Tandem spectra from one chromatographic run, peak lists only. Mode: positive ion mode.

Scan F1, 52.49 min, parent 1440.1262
Intense | 693.6249, 692.6262, 747.6471, 746.6667
Moderate | 694.6135, 748.6198, 761.6725, 930.7283, 706.6489, 707.6102, 760.6506
Faint | 929.7488, 1380.1708, 1381.1249, 762.5878, 875.6892, 876.6971, 931.7599, 708.7076

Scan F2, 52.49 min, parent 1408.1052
Intense | 692.5968, 716.5684
Moderate | 730.5554, 706.5681
Faint | 899.6067, 717.5754, 875.6997, 1349.0934, 691.6178, 690.5642, 718.6364

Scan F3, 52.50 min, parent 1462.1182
Intense | 746.5767, 716.5812
Moderate | 730.5696, 760.6187
Faint | 929.6725, 769.6861, 758.6940, 704.6354, 692.6427, 941.6442, 768.7442, 1403.2201, 693.5701, 770.7084, 899.6942, 717.6936, 772.6354, 942.6732

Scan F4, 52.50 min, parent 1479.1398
Intense | 693.6208, 785.6328, 694.6057, 786.6531, 692.6221
Moderate | 746.6225, 784.6656, 732.5894, 747.6207, 787.6332, 799.7406, 733.6094, 800.6625, 695.6774, 707.7428, 968.7070, 969.7911
Faint | 720.5422, 1420.2361, 798.6477, 706.6683, 758.7510, 1419.2015, 970.7892, 759.7311, 708.6791, 761.5834, 967.9386, 801.6556, 731.6279, 876.6718, 760.6368, 929.6956, 877.7686, 772.6398, 1418.2695

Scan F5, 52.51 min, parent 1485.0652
Intense | 792.6487, 692.6448, 601.6463, 742.5688, 602.6798, 743.6742, 693.5960
Moderate | 791.6331, 793.7092, 768.7172, 806.7261, 716.6429, 769.6970, 706.6921, 790.6345, 694.6815, 807.7366
Faint | 805.7111, 1425.1484, 975.9396, 767.6892, 717.6828, 707.8704, 708.7948, 731.7021, 1426.1941, 899.6685, 951.6791, 876.7938, 976.7916, 782.7715, 877.7870, 718.6902, 875.8663, 766.6753, 975.2087

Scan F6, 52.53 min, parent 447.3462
Intense | 289.1962, 141.1873, 429.4424, 307.2118
Faint | 277.3400, 301.8284

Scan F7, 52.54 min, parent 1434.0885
Intense | 742.6127, 717.6056, 692.5898, 716.6008
Moderate | 756.6958, 718.6951, 706.7311, 731.6724, 875.7584, 925.6644
Faint | 730.7669, 743.5917, 1375.2106, 744.6138, 1374.0940, 732.6152, 691.5872, 899.7783, 741.5159, 693.4808, 900.7340, 690.7374, 923.5375

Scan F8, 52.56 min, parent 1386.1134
Intense | 693.6198, 692.6601
Moderate | 694.6219, 707.6141, 706.6034
Faint | 876.6849, 875.7321, 708.6793, 877.6980, 1326.1847, 1327.1384

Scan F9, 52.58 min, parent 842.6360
Intense | 184.1008, 783.5951, 657.8922
Moderate | 482.4505, 655.7708, 533.6425, 604.0692, 557.7853, 438.3109, 514.5688
Faint | 384.4738, 310.1991, 804.0602, 233.1084, 726.6411, 720.5173, 831.1855, 317.1229, 464.3319, 788.1748, 744.5430, 518.1870, 792.3325, 163.9625, 682.9875, 824.5974

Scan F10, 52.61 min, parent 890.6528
Intense | 872.8342, 831.5337, 705.6116
Moderate | 832.4863, 707.6392, 464.4641, 649.4430, 804.7313, 606.3578, 504.4511, 828.5728, 490.3521, 479.1948
Faint | 842.1635, 231.8303, 735.5747, 386.9168, 760.1809, 353.3586, 446.0168, 781.0662, 542.3513

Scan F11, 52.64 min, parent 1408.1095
Intense | 692.6073, 693.6173, 717.5853, 716.5881
Moderate | 718.5950, 694.6346, 731.6040, 706.6319, 730.6308, 707.6425, 900.6753
Faint | 876.7740, 899.7139, 732.6384, 1351.1222, 1350.1240, 875.6313, 901.6486, 708.6375

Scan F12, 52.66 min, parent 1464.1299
Intense | 692.6243, 746.5717, 772.6113, 747.6390, 717.5839, 716.6016
Moderate | 718.5880, 748.6053, 706.6168, 955.6251, 786.5968, 761.7008, 760.6401, 731.7225, 730.6192, 1405.1562
Faint | 930.6870, 758.6272, 1404.1593, 691.8840, 929.7628, 732.6375, 773.6592, 705.6149, 762.6072, 770.6781, 704.6498, 759.6907, 900.6543, 899.7837, 690.6287, 901.7625, 693.7087, 931.7788, 875.6918, 694.7395

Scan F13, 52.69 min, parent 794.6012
Intense | 183.9888, 735.5511
Moderate | 185.0103, 611.5469, 186.0184, 653.5937
Faint | 652.6141, 696.5514

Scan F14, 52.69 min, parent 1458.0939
Intense | 692.6136, 766.6854, 742.6226, 716.6786
Moderate | 780.6395, 949.7379, 1399.2084
Faint | 706.6110, 690.6699, 899.7876, 693.6075, 765.7147, 756.7576, 875.6587, 764.7201, 730.7609, 779.8085, 1111.1974, 768.6272, 767.7975, 715.6870, 691.7729, 1085.5679, 601.6465, 851.8022

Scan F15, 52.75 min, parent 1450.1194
Intense | 692.5715, 758.5619
Moderate | 772.6426, 941.7550, 706.6951
Faint | 1391.0591, 875.6890, 732.6134, 759.6929, 717.5967, 693.7788, 733.6177, 716.6981, 718.6469

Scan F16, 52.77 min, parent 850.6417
Intense | 763.6667, 791.6401, 566.3245, 184.0709, 709.7150, 667.6663
Moderate | 665.6771, 842.0525, 832.5594, 262.0703, 807.3723, 749.6617, 764.6217, 683.7523, 752.6478, 715.4626, 680.5999, 496.5400, 568.2798, 790.5585, 810.6283, 388.0894, 737.3641, 754.0850, 394.4382, 586.5360, 536.3885, 423.5017, 727.3795, 677.4380, 666.5645, 269.0634, 554.6887
Faint | 622.5326, 754.7281, 426.0764

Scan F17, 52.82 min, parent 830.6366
Intense | 184.0512, 534.1675, 771.5742
Moderate | 607.5458, 647.6134, 494.2933, 825.2058, 546.4801, 490.3321, 426.2182, 521.3163, 432.1158, 812.6846, 548.4282, 799.0475, 358.8723, 700.4750, 185.8305, 377.7354
Faint | 745.9165, 696.4558, 634.5457, 740.5369, 245.1703, 520.3611, 594.8386, 653.6104

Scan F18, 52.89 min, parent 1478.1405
Intense | 693.6432, 692.6647, 785.6604, 784.6674
Moderate | 786.6608, 694.6354, 799.6580, 718.6499, 968.6931, 719.6297, 759.6324, 798.6765, 707.6216, 706.6183, 1418.0939
Faint | 758.5970, 967.6259, 800.7217, 760.7250, 720.7467, 732.6669, 969.7845, 746.7293, 1419.1240, 876.7599, 772.6527, 773.6367, 708.6971, 875.6542

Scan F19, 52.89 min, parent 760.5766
Intense | 184.1129
Moderate | 185.0732
Faint | 186.0227, 743.1821, 457.2468, 452.2566, 221.2398

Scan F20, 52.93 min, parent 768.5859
Intense | 183.9822
Moderate | 709.5382, 185.0450, 627.5016
Faint | 528.3678, 670.5610, 185.9748, 481.8029, 527.2683

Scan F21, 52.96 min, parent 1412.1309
Intense | 719.5963, 693.6105, 718.6337, 692.6150
Moderate | 694.6139, 720.6016, 733.6572, 732.6298, 707.6779, 706.6732, 902.6876
Faint | 717.8096, 875.7744, 901.7135, 708.7356, 876.7213, 1353.1565, 734.7599, 1352.1105, 877.6761, 903.7147, 695.5618

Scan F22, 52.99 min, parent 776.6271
Intense | 184.0728
Moderate | 185.0765, 186.0773
Faint | 187.0809, 125.0001

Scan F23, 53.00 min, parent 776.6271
Intense | 591.3705, 759.5787, 250.0033, 635.4110, 771.1342, 758.6881, 629.6860
Moderate | 590.3409, 525.4229, 462.0765, 311.1994, 748.9905

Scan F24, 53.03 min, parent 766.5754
Intense | 184.0585
Moderate | 185.0324, 626.6821
Faint | 527.3405, 669.5134, 526.3954

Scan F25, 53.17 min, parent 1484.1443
Intense | 718.6281, 766.6058
Moderate | 792.6234, 692.5466, 780.6890, 732.6394, 767.6460
Faint | 949.6332, 717.6765, 1425.0900, 716.6422, 901.5587, 768.6309, 806.6222, 742.7062, 975.7144

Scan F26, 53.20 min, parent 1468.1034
Intense | 719.6534, 748.7043, 720.5715, 749.6045, 721.6953, 694.6879, 718.6136, 1109.6156, 693.5905, 1108.6785, 773.6194
Moderate | 761.5093, 692.5717, 747.7526, 732.6838, 775.5959, 1408.0911, 1122.5698, 733.6423, 734.6476, 774.5164, 931.7250, 1445.5150, 958.7506, 763.6277, 707.6074, 746.6934, 788.7072, 709.4364, 956.7786, 930.7087, 932.8665, 722.7001, 772.5822, 735.6288
Faint | 695.6554

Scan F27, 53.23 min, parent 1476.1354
Intense | 718.6359, 758.6207
Moderate | 784.6255, 692.5462, 772.6608, 941.6586, 732.6993
Faint | 757.8624, 759.6241, 716.6895, 717.6681, 756.6636, 798.6279, 1417.2076, 706.6723, 719.6949, 901.7555, 733.7004, 967.7511, 742.6521, 744.6863, 743.6155, 760.6169, 731.6995, 803.6947

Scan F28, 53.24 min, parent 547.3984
Intense | 264.1357
Moderate | 489.2608, 435.2246, 324.1434, 250.9426, 455.4291
Faint | 544.1616, 460.4940, 440.1035, 311.3792, 225.1197, 291.3095

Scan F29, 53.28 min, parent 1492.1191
Intense | 719.6202, 718.5860, 773.6840, 772.6442
Moderate | 720.6500, 787.7558, 733.6715, 774.6880, 732.6675, 786.6772
Faint | 955.8767, 956.7811, 1432.1589, 734.5648, 1433.2196, 746.7428, 788.7092, 902.8177, 803.6742, 804.8763, 745.6476, 758.6777, 744.8763

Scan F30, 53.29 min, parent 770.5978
Intense | 183.9612, 727.4736
Moderate | 185.0939, 629.5266, 185.9619, 711.5836, 647.5699
Faint | 505.2955, 761.3312, 386.3822, 672.8628, 608.6700, 502.2243, 710.3574, 742.2078, 530.1984, 407.2125

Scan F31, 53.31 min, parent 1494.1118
Intense | 719.7649, 720.6770, 773.7362, 774.6581, 775.7122, 721.7323
Moderate | 718.6250, 734.6571, 772.7086, 1134.3033, 735.6807, 733.7112, 1434.1162, 788.8178, 958.7450, 759.7300, 758.6661, 787.7132, 957.8053
Faint | 1135.9268, 776.6614, 746.6960, 732.7338, 955.7917, 748.9752, 789.7170, 1109.8546, 760.7143, 747.6847, 956.8153, 749.7211, 1122.3151, 1135.1155, 745.6749, 1126.6366, 903.7793

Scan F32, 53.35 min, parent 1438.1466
Intense | 719.6334, 718.6401
Moderate | 720.5900, 733.6376, 732.6271
Faint | 902.6681, 901.6453, 1378.0846, 734.6519, 1379.2140, 903.7050

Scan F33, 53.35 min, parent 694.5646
Intense | 184.0730
Moderate | 185.0767, 186.0774
Faint | 124.9997

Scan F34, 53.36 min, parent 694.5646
Intense | 570.7149
Moderate | 375.2607, 184.0492, 483.7670, 327.2704
Faint | 511.5919, 615.5399, 650.7061, 632.8225, 195.8547, 345.2780, 525.9928, 666.4547, 347.0767, 514.3193, 450.1843, 540.1023, 438.0960, 572.5792, 360.8758, 230.7372

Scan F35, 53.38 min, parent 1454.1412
Intense | 719.6351, 718.6474, 735.6273, 734.6676
Moderate | 720.6110, 733.7240, 736.6378, 749.6488, 732.6577, 748.6083
Faint | 918.7172, 1394.1345, 917.7120, 750.6161, 902.6907, 919.7175, 1395.1461, 901.8043

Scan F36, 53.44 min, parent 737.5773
Intense | 184.0166
Moderate | 613.5996, 614.6222, 187.0865, 481.1886, 186.1066, 425.5095, 254.1599, 463.3277, 639.3079, 530.5746
Faint | 679.9491, 501.5416, 313.7540, 374.4100, 420.7276, 726.3126, 718.2280, 257.2732, 715.9109, 597.1682, 422.3200, 338.3815

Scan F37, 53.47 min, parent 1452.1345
Intense | 718.5942, 734.5505
Moderate | 732.5961, 748.7000, 917.6046
Faint | 1393.0249, 717.5880, 901.7018, 716.6409, 719.5070, 735.6118

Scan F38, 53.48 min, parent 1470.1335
Intense | 735.6130, 734.6438
Moderate | 736.6038, 749.6075, 748.6273
Faint | 918.7360, 917.6882, 1410.0897, 750.6074, 1411.1416

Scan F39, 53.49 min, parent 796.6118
Intense | 184.0332
Moderate | 185.0460, 753.6100, 186.0235
Faint | 737.6396, 655.6837, 540.3496

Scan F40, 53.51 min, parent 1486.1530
Intense | 768.6356, 718.5780
Moderate | 782.6564, 732.6310
Faint | 744.7102, 951.5956, 1427.2012, 742.5676, 901.7260, 719.3744, 767.8995, 743.6632, 769.7009

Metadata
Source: Homo sapiens
MS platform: LTQ Orbitrap Velos
This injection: strain: Calu-3; material: cultured lung cells, lipid extract; extract: MPLEx chloroform/methanol, organic phase (lipids); method: lipidomics LC-MS/MS, positive mode, C18 column, LTQ Orbitrap Velos; treatment: pandemic H1N1 influenza virus (Cal04); time: 12 h
Project: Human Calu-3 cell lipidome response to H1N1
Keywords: omics, lipidomics, H7N9
Accession: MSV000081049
